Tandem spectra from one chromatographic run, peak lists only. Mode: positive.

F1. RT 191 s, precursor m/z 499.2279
135.0663 / 248; 213.0278 / 248; 219.0834 / 257; 248.0627 / 248; 337.1035 / 1000;
338.1078 / 429; 415.1364 / 286; 482.1633 / 248; 496.1813 / 562; 496.6872 / 362

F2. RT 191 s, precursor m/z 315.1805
105.0339 / 699; 105.0669 / 149; 107.0499 / 514; 121.0654 / 98; 133.0651 / 321;
134.0639 / 118; 149.0597 / 1000; 150.0628 / 412; 151.0609 / 122; 210.1040 / 108

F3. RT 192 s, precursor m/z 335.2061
105.0362 / 351; 106.0379 / 579; 149.0598 / 631; 150.0665 / 1000; 181.0466 / 404;
181.0841 / 404; 209.1051 / 386; 250.0836 / 368; 309.9022 / 439; 321.1936 / 368

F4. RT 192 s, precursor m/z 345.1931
105.0333 / 217; 122.0352 / 133; 137.0590 / 277; 145.0645 / 95; 163.0757 / 1000;
164.0787 / 116; 181.0461 / 271; 185.1133 / 159; 263.1074 / 90; 325.0932 / 90

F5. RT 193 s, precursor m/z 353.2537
99.0441 / 252; 171.0969 / 233; 221.0744 / 262; 234.1491 / 223; 275.1252 / 223;
319.0981 / 233; 334.0193 / 233; 336.2178 / 340; 351.1784 / 1000; 351.2176 / 718

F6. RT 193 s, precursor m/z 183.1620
109.0192 / 137; 137.0516 / 141; 139.9673 / 146; 151.0511 / 146; 153.0533 / 193;
156.1377 / 1000; 157.1433 / 241; 163.0284 / 222; 171.0668 / 212; 181.0502 / 679

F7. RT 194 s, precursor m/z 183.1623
97.0302 / 84; 141.0906 / 63; 153.0551 / 135; 155.1102 / 69; 156.1383 / 1000;
157.1408 / 247; 158.1460 / 72; 168.1075 / 69; 172.0671 / 72; 181.0519 / 202

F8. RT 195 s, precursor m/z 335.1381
105.0342 / 172; 126.1108 / 59; 149.0589 / 82; 150.0636 / 90; 151.0743 / 67;
230.0699 / 1000; 231.0709 / 84; 277.1396 / 74; 285.0615 / 69; 333.1651 / 65

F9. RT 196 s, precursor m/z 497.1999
125.0593 / 120; 151.0386 / 1000; 153.0561 / 88; 169.0487 / 291; 170.0529 / 101;
185.0797 / 241; 186.0814 / 107; 295.0824 / 130; 313.0910 / 239; 337.1038 / 89

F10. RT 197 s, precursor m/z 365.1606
167.0683 / 1000; 176.9235 / 511; 195.1010 / 681; 209.0677 / 575; 272.1289 / 532;
282.0880 / 575; 285.0748 / 554; 309.1695 / 873; 317.1689 / 532; 363.1723 / 660

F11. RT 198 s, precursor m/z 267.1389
151.0242 / 448; 152.0792 / 466; 181.0367 / 534; 187.0972 / 466; 203.1419 / 517;
206.1197 / 431; 207.1279 / 431; 245.0460 / 931; 249.1499 / 569; 265.1401 / 1000

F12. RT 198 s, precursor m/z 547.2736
177.0557 / 98; 239.1101 / 102; 337.1028 / 1000; 338.1129 / 144; 339.1352 / 201;
362.1401 / 114; 364.0762 / 102; 373.1595 / 117; 387.1381 / 110; 527.0017 / 144

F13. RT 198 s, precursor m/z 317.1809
104.9534 / 91; 105.0342 / 318; 149.0583 / 1000; 150.0625 / 139; 158.1173 / 149;
163.1205 / 91; 179.1064 / 159; 197.1200 / 112; 207.1020 / 152; 225.1087 / 125

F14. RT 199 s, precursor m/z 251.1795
121.1061 / 615; 135.1195 / 615; 165.1278 / 590; 197.1420 / 590; 199.0674 / 590;
216.1064 / 615; 231.1014 / 846; 233.0810 / 744; 234.0457 / 667; 235.1355 / 1000

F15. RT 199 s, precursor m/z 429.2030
103.0535 / 828; 120.0852 / 828; 134.0377 / 862; 136.0850 / 931; 147.1255 / 931;
158.1336 / 1000; 209.0591 / 931; 234.1187 / 965; 383.1684 / 965; 427.2476 / 897

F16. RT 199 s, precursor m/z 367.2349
112.0861 / 37; 123.0437 / 39; 143.0707 / 42; 221.0449 / 45; 251.1257 / 130;
267.1661 / 55; 309.1723 / 70; 364.1172 / 42; 365.1373 / 1000; 365.1896 / 101

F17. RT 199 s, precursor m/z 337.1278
105.0716 / 203; 197.1308 / 195; 199.1544 / 203; 221.0795 / 317; 221.1247 / 219;
233.1249 / 252; 239.1517 / 219; 251.1223 / 203; 293.1719 / 228; 335.1818 / 1000

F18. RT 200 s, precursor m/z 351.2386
117.0381 / 471; 151.0963 / 725; 186.0137 / 490; 192.0854 / 471; 222.0719 / 471;
287.1567 / 647; 333.2003 / 804; 349.1034 / 608; 349.1604 / 510; 349.1996 / 1000

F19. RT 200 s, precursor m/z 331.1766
105.0331 / 206; 149.0590 / 1000; 150.0649 / 120; 151.0752 / 114; 189.0907 / 117;
223.0785 / 111; 255.1024 / 111; 287.1269 / 188; 301.1477 / 108; 313.1405 / 172

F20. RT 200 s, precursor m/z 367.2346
123.0438 / 41; 182.0594 / 41; 185.1144 / 85; 251.1264 / 140; 263.1030 / 40;
283.0307 / 40; 291.1588 / 43; 309.1639 / 77; 365.1359 / 1000; 365.1914 / 163

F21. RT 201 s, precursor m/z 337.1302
119.0471 / 232; 160.0420 / 214; 215.0787 / 241; 229.0896 / 214; 234.0852 / 205;
302.1974 / 214; 313.0533 / 214; 317.1121 / 241; 325.1432 / 214; 335.1825 / 1000

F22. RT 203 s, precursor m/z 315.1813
105.0337 / 465; 149.0603 / 1000; 150.0639 / 178; 199.0781 / 161; 211.0729 / 445;
225.0848 / 281; 237.0992 / 125; 279.1364 / 677; 280.1428 / 241; 297.1475 / 125

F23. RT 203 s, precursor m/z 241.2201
105.0351 / 146; 123.1171 / 212; 143.1064 / 131; 171.0566 / 136; 173.0478 / 136;
209.1510 / 263; 219.0555 / 162; 223.1345 / 146; 225.1488 / 151; 239.0904 / 1000

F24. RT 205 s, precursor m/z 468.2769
111.0431 / 193; 155.0709 / 195; 173.0811 / 309; 217.1069 / 1000; 235.1170 / 164;
261.1341 / 183; 323.1689 / 224; 345.1537 / 161; 433.2065 / 885; 434.2097 / 193

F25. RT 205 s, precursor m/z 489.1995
105.0370 / 242; 145.0168 / 1000; 151.0054 / 255; 163.0293 / 832; 181.0375 / 289;
207.0543 / 510; 212.0423 / 201; 251.0794 / 356; 265.1064 / 282; 287.0825 / 262

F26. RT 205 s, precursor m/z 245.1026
91.0516 / 231; 115.0376 / 249; 145.0151 / 445; 147.0555 / 185; 163.0272 / 197;
181.0632 / 1000; 182.0623 / 191; 202.1129 / 185; 209.1526 / 295; 220.0933 / 191

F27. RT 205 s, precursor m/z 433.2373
149.0612 / 138; 155.0696 / 153; 181.0627 / 133; 200.1489 / 133; 209.0878 / 168;
227.1196 / 133; 233.0773 / 1000; 234.0820 / 372; 314.1063 / 133; 389.1798 / 153

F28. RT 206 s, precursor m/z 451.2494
111.0434 / 163; 155.0693 / 158; 173.0810 / 211; 217.1067 / 1000; 218.1103 / 104;
261.1296 / 221; 345.1505 / 87; 389.1772 / 167; 433.2058 / 590; 434.2140 / 90

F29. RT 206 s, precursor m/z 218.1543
111.0445 / 140; 112.0481 / 77; 129.0548 / 126; 130.0579 / 62; 155.0694 / 75;
173.0779 / 82; 183.1013 / 91; 201.1124 / 1000; 202.1138 / 78; 203.0184 / 43

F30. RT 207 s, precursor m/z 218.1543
101.0596 / 109; 111.0440 / 213; 112.0482 / 78; 129.0575 / 199; 137.0936 / 62;
155.1047 / 87; 173.0826 / 94; 183.1013 / 81; 201.1121 / 1000; 202.1165 / 149

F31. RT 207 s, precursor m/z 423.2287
95.0853 / 39; 128.0676 / 40; 179.0749 / 50; 185.0792 / 39; 223.0936 / 1000;
224.0935 / 183; 225.1081 / 169; 327.1039 / 42; 348.2345 / 43; 421.2195 / 65

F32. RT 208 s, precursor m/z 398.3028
103.0752 / 664; 129.0895 / 318; 133.0871 / 207; 147.1019 / 1000; 173.1163 / 346;
177.1102 / 268; 191.1295 / 339; 235.1545 / 214; 261.1683 / 189; 381.2458 / 529

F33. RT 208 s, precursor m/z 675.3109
125.0585 / 84; 137.0579 / 87; 151.0387 / 1000; 152.0427 / 136; 295.0795 / 93;
313.0919 / 969; 314.0961 / 122; 327.1577 / 145; 337.1031 / 128; 365.1364 / 257

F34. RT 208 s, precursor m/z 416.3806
164.0488 / 875; 191.0674 / 812; 192.0744 / 750; 205.1105 / 781; 215.0671 / 750;
241.0814 / 844; 253.1922 / 1000; 326.1310 / 844; 331.1839 / 844; 383.1763 / 844

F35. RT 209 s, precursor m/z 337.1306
159.0375 / 305; 179.0138 / 333; 214.1263 / 375; 216.0889 / 319; 250.1119 / 375;
268.1119 / 319; 277.0581 / 361; 294.0817 / 347; 324.9212 / 319; 335.1839 / 1000

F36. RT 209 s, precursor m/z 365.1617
120.0843 / 591; 131.0823 / 591; 154.0102 / 545; 169.1274 / 591; 195.1148 / 591;
226.0947 / 545; 230.0326 / 568; 243.0987 / 841; 248.2852 / 705; 363.1935 / 1000

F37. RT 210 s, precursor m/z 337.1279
107.0476 / 133; 202.1041 / 151; 228.0826 / 139; 232.1515 / 163; 250.1434 / 163;
275.0858 / 199; 281.1238 / 145; 291.1783 / 139; 301.1270 / 157; 335.1828 / 1000

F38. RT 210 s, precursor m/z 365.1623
105.0357 / 509; 135.0502 / 474; 192.1103 / 491; 241.1036 / 474; 247.0863 / 649;
265.1097 / 842; 278.1148 / 772; 349.2037 / 596; 363.1755 / 1000; 363.2191 / 509

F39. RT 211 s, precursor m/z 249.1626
105.0268 / 774; 123.0415 / 903; 147.0821 / 774; 160.1050 / 742; 173.0833 / 806;
179.0227 / 1000; 193.0456 / 806; 229.0762 / 1000; 232.0666 / 839; 247.2398 / 839

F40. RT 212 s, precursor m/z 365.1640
127.0749 / 333; 141.0681 / 373; 145.0996 / 373; 170.9995 / 360; 184.0744 / 347;
195.1003 / 413; 209.0706 / 373; 243.0979 / 1000; 279.0939 / 347; 363.1835 / 480

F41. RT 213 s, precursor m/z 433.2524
107.0496 / 356; 131.0473 / 278; 145.0655 / 117; 187.1099 / 270; 213.1250 / 259;
307.1693 / 1000; 308.1722 / 192; 349.1792 / 289; 361.1791 / 354; 379.1885 / 212

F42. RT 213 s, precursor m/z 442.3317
103.0760 / 494; 129.0915 / 1000; 130.0955 / 177; 133.0869 / 207; 147.1008 / 886;
148.1039 / 177; 191.1267 / 430; 233.0758 / 329; 425.2708 / 595; 426.2769 / 198

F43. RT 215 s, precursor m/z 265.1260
115.0553 / 323; 145.0640 / 286; 173.0605 / 667; 174.0625 / 232; 190.0623 / 448;
203.0682 / 176; 205.0867 / 1000; 206.0872 / 328; 217.0860 / 384; 223.0956 / 196

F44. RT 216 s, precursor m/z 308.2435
121.0761 / 676; 122.0603 / 1000; 123.0665 / 868; 136.0746 / 397; 145.0998 / 397;
148.0724 / 618; 189.1251 / 426; 211.0234 / 470; 251.1024 / 662; 290.2096 / 470

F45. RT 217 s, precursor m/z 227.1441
119.0846 / 169; 121.1001 / 174; 135.1164 / 462; 145.1008 / 215; 149.0571 / 235;
163.1117 / 1000; 164.1134 / 344; 181.1222 / 402; 209.1166 / 907; 210.1201 / 275

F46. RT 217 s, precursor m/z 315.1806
103.0534 / 92; 105.0335 / 459; 106.0747 / 180; 107.0488 / 403; 133.0630 / 516;
134.0653 / 138; 149.0593 / 1000; 150.0600 / 134; 177.0913 / 156; 199.0786 / 163

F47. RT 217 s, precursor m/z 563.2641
249.1073 / 399; 250.1089 / 160; 337.1042 / 1000; 337.1987 / 89; 338.1069 / 127;
365.1347 / 139; 404.1942 / 83; 460.1279 / 95; 547.2916 / 86; 563.2568 / 109

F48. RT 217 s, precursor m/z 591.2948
253.0923 / 96; 257.1638 / 96; 308.1545 / 96; 365.1380 / 1000; 365.1950 / 212;
366.1368 / 284; 380.7242 / 124; 534.2912 / 104; 542.3135 / 136; 588.5923 / 112

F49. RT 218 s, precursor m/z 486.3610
103.0758 / 431; 117.0922 / 218; 129.0916 / 622; 133.0841 / 309; 147.1015 / 1000;
173.1169 / 809; 191.1287 / 282; 469.2966 / 415; 484.1607 / 250; 484.2204 / 239

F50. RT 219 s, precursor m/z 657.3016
131.0495 / 110; 133.0640 / 106; 140.0466 / 84; 153.0535 / 100; 181.0492 / 1000;
182.0527 / 193; 199.0626 / 125; 297.1414 / 97; 339.1562 / 91; 343.1024 / 320

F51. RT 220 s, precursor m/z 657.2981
173.0562 / 69; 181.0491 / 1000; 321.1428 / 139; 331.1243 / 90; 337.1043 / 95;
339.1704 / 79; 343.1017 / 388; 344.1040 / 178; 527.5609 / 69; 639.2258 / 74

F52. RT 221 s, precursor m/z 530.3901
103.0756 / 371; 129.0907 / 990; 133.0877 / 443; 147.1015 / 835; 173.1187 / 814;
323.2043 / 412; 385.2419 / 433; 489.3174 / 732; 513.3229 / 1000; 514.3287 / 618

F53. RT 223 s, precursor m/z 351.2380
111.0402 / 277; 117.0016 / 277; 127.1108 / 308; 187.1136 / 287; 209.0677 / 266;
272.1001 / 266; 310.0668 / 287; 333.2009 / 308; 349.1624 / 415; 349.1969 / 1000

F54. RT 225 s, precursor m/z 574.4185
103.0750 / 272; 147.1048 / 294; 217.1131 / 213; 233.0780 / 279; 261.1111 / 390;
293.0800 / 206; 337.1013 / 213; 351.2130 / 206; 365.1349 / 1000; 366.1365 / 250

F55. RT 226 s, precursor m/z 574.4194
123.0791 / 136; 147.1014 / 286; 173.1188 / 185; 207.1164 / 136; 217.1454 / 223;
261.1076 / 267; 337.1041 / 136; 365.1362 / 1000; 366.1405 / 185; 557.3571 / 155

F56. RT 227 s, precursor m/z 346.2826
131.0836 / 278; 149.0968 / 285; 155.1076 / 167; 163.0764 / 338; 164.0781 / 433;
211.1688 / 411; 275.2003 / 331; 293.2101 / 547; 311.2215 / 1000; 312.2260 / 281

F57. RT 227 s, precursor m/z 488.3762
131.1062 / 1000; 147.1046 / 289; 167.0703 / 268; 175.1388 / 505; 263.1805 / 330;
297.1928 / 289; 298.1019 / 278; 452.6649 / 340; 467.5106 / 278; 471.3181 / 423

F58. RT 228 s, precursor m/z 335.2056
97.0655 / 259; 105.0340 / 357; 106.0645 / 232; 149.0589 / 348; 150.0611 / 1000;
151.0684 / 223; 217.1219 / 286; 281.0672 / 223; 333.0943 / 268; 333.2054 / 268

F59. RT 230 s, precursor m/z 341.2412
103.0761 / 165; 105.0337 / 526; 147.0990 / 207; 163.0759 / 1000; 163.1078 / 147;
191.0864 / 113; 223.1387 / 135; 277.1805 / 173; 308.1545 / 128; 339.1034 / 203

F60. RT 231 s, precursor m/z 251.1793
84.0575 / 445; 105.0305 / 481; 125.0985 / 704; 160.9931 / 537; 177.1299 / 445;
191.1057 / 445; 211.0822 / 445; 214.0187 / 445; 222.1135 / 593; 249.1485 / 1000

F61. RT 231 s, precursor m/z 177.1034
105.0335 / 1000; 107.0641 / 48; 116.9994 / 71; 123.0448 / 155; 129.0236 / 130;
134.0124 / 46; 147.0361 / 63; 165.0404 / 61; 175.0850 / 48; 175.1422 / 94

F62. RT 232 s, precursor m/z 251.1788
95.0505 / 500; 105.0309 / 500; 135.0826 / 591; 160.9894 / 477; 165.0742 / 704;
175.1035 / 477; 185.1145 / 477; 217.0575 / 477; 222.1062 / 545; 249.1511 / 1000

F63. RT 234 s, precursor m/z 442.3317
103.0766 / 956; 105.0329 / 299; 123.0952 / 197; 147.1017 / 1000; 153.1281 / 197;
191.1272 / 358; 261.1113 / 379; 324.1211 / 212; 425.2609 / 292; 440.2364 / 248

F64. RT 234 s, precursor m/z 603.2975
121.0974 / 34; 261.1119 / 115; 262.1080 / 35; 263.1113 / 53; 365.1352 / 1000;
365.1856 / 41; 366.1407 / 158; 367.1403 / 35; 377.1943 / 50; 423.7410 / 35

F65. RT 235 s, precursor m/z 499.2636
175.0982 / 68; 259.0938 / 92; 261.1108 / 1000; 262.1120 / 199; 263.1198 / 68;
293.2129 / 89; 323.1142 / 68; 337.1017 / 213; 409.1263 / 71; 497.2761 / 84

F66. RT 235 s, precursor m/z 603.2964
144.1215 / 83; 261.1065 / 175; 262.1158 / 123; 347.9491 / 95; 365.1359 / 1000;
366.1401 / 178; 367.1294 / 114; 381.7144 / 92; 408.2299 / 86; 441.2439 / 89

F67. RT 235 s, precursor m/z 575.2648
225.1613 / 139; 261.1111 / 336; 262.1127 / 127; 313.1591 / 162; 323.1924 / 104;
337.1059 / 1000; 338.1052 / 255; 365.1338 / 413; 413.1517 / 104; 475.4113 / 120

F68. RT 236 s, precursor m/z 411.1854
107.0826 / 587; 171.1036 / 609; 185.1152 / 891; 206.1341 / 609; 217.0845 / 630;
225.1762 / 609; 351.1426 / 848; 352.1396 / 630; 373.6576 / 565; 409.2550 / 1000

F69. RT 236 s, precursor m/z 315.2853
105.0340 / 288; 106.0371 / 51; 129.0280 / 45; 149.0587 / 633; 150.0628 / 139;
153.0617 / 47; 212.2010 / 1000; 213.2036 / 304; 246.0688 / 49; 295.1397 / 52

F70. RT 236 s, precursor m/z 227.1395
109.0993 / 333; 134.0999 / 296; 139.0562 / 284; 149.0605 / 1000; 149.1025 / 605;
150.0607 / 704; 207.1397 / 333; 209.1549 / 321; 225.1135 / 531; 225.1523 / 457

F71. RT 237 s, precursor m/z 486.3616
103.0757 / 845; 104.0787 / 351; 147.1013 / 1000; 175.1379 / 278; 191.1284 / 299;
221.1527 / 340; 243.1197 / 320; 271.1032 / 443; 288.0807 / 299; 332.0529 / 278

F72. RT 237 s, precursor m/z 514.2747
155.0694 / 302; 173.0789 / 144; 217.1088 / 238; 219.0764 / 348; 261.1297 / 162;
281.1104 / 455; 323.1631 / 199; 391.1476 / 222; 497.2109 / 1000; 498.2181 / 316

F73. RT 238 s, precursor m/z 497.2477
147.0570 / 43; 155.0716 / 68; 217.1034 / 117; 219.0749 / 74; 261.1096 / 1000;
262.1127 / 177; 281.1096 / 219; 337.1028 / 41; 391.1430 / 54; 435.1753 / 61

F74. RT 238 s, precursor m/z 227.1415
105.0329 / 1000; 123.0812 / 403; 125.0968 / 313; 145.9245 / 328; 149.1268 / 298;
151.1147 / 313; 176.9976 / 343; 182.0942 / 433; 185.1117 / 313; 209.1543 / 343

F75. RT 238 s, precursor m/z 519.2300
163.0697 / 450; 217.1101 / 362; 225.0521 / 437; 277.0746 / 413; 279.1204 / 500;
283.0935 / 1000; 301.1014 / 837; 347.0852 / 375; 479.0641 / 362; 517.2811 / 413

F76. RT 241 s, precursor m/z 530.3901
147.0998 / 1000; 149.0588 / 560; 163.0799 / 740; 215.0263 / 700; 222.0808 / 520;
232.1181 / 560; 293.1700 / 800; 301.1581 / 520; 331.1146 / 520; 460.1451 / 520

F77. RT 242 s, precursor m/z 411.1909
107.0888 / 1000; 111.0465 / 785; 159.0676 / 510; 236.0669 / 490; 236.0874 / 765;
244.0673 / 471; 313.1626 / 530; 323.1852 / 471; 351.1410 / 902; 357.2530 / 588

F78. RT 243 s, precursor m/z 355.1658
145.0176 / 46; 155.0716 / 133; 163.0280 / 27; 214.0844 / 42; 236.0803 / 1000;
237.0815 / 96; 238.0778 / 49; 255.0554 / 33; 273.0660 / 85; 291.0735 / 43

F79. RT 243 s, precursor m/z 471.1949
137.0959 / 649; 201.0981 / 474; 236.0822 / 825; 244.1108 / 491; 259.0934 / 509;
261.1065 / 1000; 262.1187 / 562; 357.1134 / 509; 378.0172 / 456; 433.2165 / 702

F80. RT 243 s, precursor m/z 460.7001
155.0687 / 252; 243.0715 / 191; 244.0653 / 846; 245.0680 / 463; 246.0626 / 150;
249.0391 / 191; 261.1115 / 163; 267.0521 / 159; 458.1970 / 1000; 459.1956 / 150

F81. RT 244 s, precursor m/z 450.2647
111.0439 / 39; 127.0763 / 22; 155.0711 / 113; 173.0819 / 27; 217.1062 / 16;
236.0802 / 106; 389.1805 / 26; 433.2065 / 1000; 434.2090 / 192; 435.2120 / 45

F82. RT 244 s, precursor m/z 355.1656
155.0707 / 184; 163.0319 / 109; 214.0803 / 50; 236.0810 / 1000; 237.0831 / 89;
258.1012 / 146; 273.0656 / 159; 291.0722 / 89; 353.1783 / 77; 353.2295 / 62

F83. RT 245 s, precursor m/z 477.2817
105.0335 / 504; 106.0372 / 103; 117.0910 / 292; 163.0752 / 964; 164.0750 / 101;
183.1018 / 78; 227.1262 / 124; 239.1267 / 1000; 240.1325 / 132; 261.1128 / 129

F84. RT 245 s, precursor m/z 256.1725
105.0336 / 234; 106.0369 / 44; 117.0917 / 191; 118.0959 / 42; 123.0467 / 55;
160.9877 / 45; 163.0754 / 1000; 164.0788 / 145; 197.0806 / 57; 239.1255 / 81

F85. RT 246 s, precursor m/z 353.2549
100.9900 / 227; 173.0771 / 221; 181.0620 / 233; 226.1169 / 221; 245.0860 / 485;
258.0979 / 301; 273.0625 / 227; 289.1127 / 1000; 322.1162 / 497; 351.2121 / 387

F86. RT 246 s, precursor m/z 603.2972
155.0697 / 53; 217.1101 / 53; 229.0790 / 55; 243.1548 / 53; 251.0990 / 53;
261.1101 / 283; 262.1088 / 55; 365.1363 / 1000; 366.1383 / 193; 367.1453 / 93

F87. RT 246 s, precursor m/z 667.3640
111.0440 / 205; 155.0704 / 750; 173.0805 / 452; 217.1067 / 611; 261.1336 / 223;
323.1696 / 294; 433.2078 / 1000; 434.2114 / 246; 649.3056 / 549; 650.3071 / 224

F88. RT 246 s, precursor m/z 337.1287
105.0696 / 459; 133.0978 / 393; 137.0284 / 426; 142.1233 / 393; 206.1226 / 393;
208.0968 / 443; 234.1035 / 410; 301.2201 / 426; 302.1456 / 377; 335.2213 / 1000

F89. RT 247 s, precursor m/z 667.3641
111.0438 / 197; 155.0714 / 816; 173.0818 / 406; 217.1070 / 462; 323.1689 / 275;
389.1817 / 161; 433.2065 / 1000; 434.2095 / 259; 649.3068 / 580; 650.3078 / 293

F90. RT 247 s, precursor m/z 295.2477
109.1006 / 264; 113.0966 / 188; 133.0989 / 201; 151.1125 / 230; 161.1305 / 205;
183.1017 / 184; 259.2044 / 222; 261.1835 / 284; 277.2175 / 1000; 278.2233 / 289

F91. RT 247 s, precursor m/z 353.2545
121.0711 / 362; 145.0155 / 976; 223.0982 / 470; 236.0743 / 566; 289.1114 / 1000;
291.0735 / 385; 300.1016 / 554; 322.1176 / 566; 335.1832 / 410; 351.2136 / 964

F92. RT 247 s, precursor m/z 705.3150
145.0124 / 212; 163.0271 / 286; 251.0784 / 1000; 252.0821 / 157; 273.0633 / 166;
291.0764 / 253; 357.2011 / 189; 361.1142 / 161; 365.1378 / 479; 366.1339 / 180

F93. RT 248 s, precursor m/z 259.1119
106.0317 / 386; 125.0945 / 314; 133.0634 / 357; 163.0765 / 457; 164.0773 / 515;
165.0842 / 1000; 197.1893 / 371; 207.1372 / 357; 242.0739 / 314; 257.2384 / 429

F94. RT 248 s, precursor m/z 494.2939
111.0440 / 131; 113.0623 / 144; 127.0726 / 175; 155.0711 / 275; 156.0737 / 147;
259.0964 / 238; 261.1070 / 200; 389.1833 / 169; 477.2333 / 1000; 478.2393 / 181

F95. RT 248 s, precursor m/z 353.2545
95.0485 / 207; 105.0374 / 231; 158.0335 / 223; 163.0290 / 207; 181.0569 / 231;
279.2332 / 223; 285.1855 / 248; 289.1137 / 314; 351.1629 / 231; 351.2206 / 1000

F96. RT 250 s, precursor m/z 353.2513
99.0461 / 517; 164.1225 / 396; 191.0561 / 431; 199.0589 / 414; 203.0369 / 379;
223.0744 / 448; 235.1267 / 379; 270.0206 / 448; 305.0905 / 483; 351.2179 / 1000

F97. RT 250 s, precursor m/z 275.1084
95.0504 / 483; 155.0804 / 534; 163.1136 / 448; 164.1123 / 655; 181.1187 / 1000;
191.1000 / 603; 203.0283 / 466; 206.0654 / 448; 223.1694 / 638; 256.1506 / 431

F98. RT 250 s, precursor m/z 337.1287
107.0878 / 182; 161.1304 / 210; 174.1442 / 162; 226.1436 / 169; 240.1411 / 176;
241.1612 / 203; 251.0622 / 169; 293.0433 / 169; 335.1842 / 412; 335.2194 / 1000

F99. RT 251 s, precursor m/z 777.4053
133.1069 / 702; 155.0716 / 957; 357.7037 / 744; 434.2186 / 766; 473.1973 / 1000;
543.2386 / 724; 569.9241 / 681; 573.7564 / 702; 689.3021 / 872; 758.3745 / 766

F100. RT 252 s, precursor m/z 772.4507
105.0695 / 333; 149.0916 / 363; 155.0690 / 1000; 217.1071 / 843; 261.1260 / 333;
323.1661 / 510; 433.2039 / 765; 473.1990 / 441; 649.3103 / 549; 693.3203 / 323

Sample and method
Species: Homo sapiens
Instrument: maXis
Material: skin swab
Data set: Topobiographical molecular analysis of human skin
